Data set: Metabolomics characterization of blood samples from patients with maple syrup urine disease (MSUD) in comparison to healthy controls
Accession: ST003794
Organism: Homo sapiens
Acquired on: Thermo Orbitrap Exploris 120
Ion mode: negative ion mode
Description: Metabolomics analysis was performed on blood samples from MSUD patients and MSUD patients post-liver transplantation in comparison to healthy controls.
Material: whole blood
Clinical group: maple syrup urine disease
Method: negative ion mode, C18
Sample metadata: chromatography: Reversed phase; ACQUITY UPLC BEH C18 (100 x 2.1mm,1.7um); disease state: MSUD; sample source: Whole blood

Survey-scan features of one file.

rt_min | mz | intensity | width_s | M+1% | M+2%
2.40 | 566.3465 | 4.7e5 | 4 | 31 | -
2.40 | 539.4320 | 3.0e5 | 4 | - | -
2.40 | 591.4633 | 1.2e5 | 4 | - | -
2.40 | 705.6234 | 1.2e5 | 22 | - | -
2.40 | 118.0159 | 1.1e5 | 26 | - | -
2.40 | 481.3132 | 1.0e5 | 4 | - | -
2.40 | 652.3236 | 7.4e4 | 4 | - | -
2.40 | 355.2643 | 6.9e4 | 2 | - | -
2.40 | 681.5787 | 5.8e4 | 12 | - | -
2.40 | 871.6166 | 5.3e4 | 11 | - | -
2.40 | 641.0904 | 5.1e4 | 4 | - | -
2.40 | 99.9258 | 4.5e4 | 2 | - | -
2.40 | 699.5160 | 4.3e4 | 2 | - | -
2.40 | 612.5109 | 1.3e5 | 3 | - | -
2.40 | 439.2733 | 6.2e4 | 7 | - | -
2.40 | 805.4396 | 5.8e4 | 3 | - | -
2.40 | 437.2738 | 5.8e4 | 2 | - | -
2.40 | 383.3168 | 5.5e4 | 6 | - | -
2.40 | 534.2816 | 5.1e4 | 2 | - | -
2.41 | 725.5322 | 1.2e5 | 13 | - | -
2.41 | 583.3365 | 6.6e4 | 4 | - | -
2.41 | 683.1013 | 5.6e4 | 8 | - | -
2.41 | 826.5605 | 1.9e5 | 11 | 65 | -
2.41 | 447.3482 | 1.7e5 | 4 | - | -
2.41 | 524.2771 | 1.5e5 | 3 | 25 | -
2.41 | 742.4442 | 1.5e5 | 2 | 53 | -
2.41 | 482.2545 | 7.1e4 | 6 | - | -
2.41 | 564.3445 | 6.8e4 | 4 | - | -
2.41 | 315.2543 | 6.1e4 | 4 | - | -
2.41 | 333.2648 | 5.9e4 | 2 | - | -
2.41 | 450.3157 | 5.8e4 | 8 | - | -
2.41 | 606.3778 | 5.7e4 | 4 | - | -
2.41 | 339.2904 | 5.1e4 | 6 | - | -
2.41 | 121.0314 | 4.2e4 | 6 | - | -
2.41 | 777.5532 | 6.7e4 | 13 | - | -
2.41 | 346.1773 | 6.0e4 | 3 | - | -
2.41 | 408.2787 | 5.7e4 | 6 | - | -
2.41 | 397.3324 | 5.3e4 | 6 | - | -
2.41 | 135.8948 | 4.5e4 | 3 | - | -
2.42 | 299.2593 | 7.2e5 | 5 | 21 | -
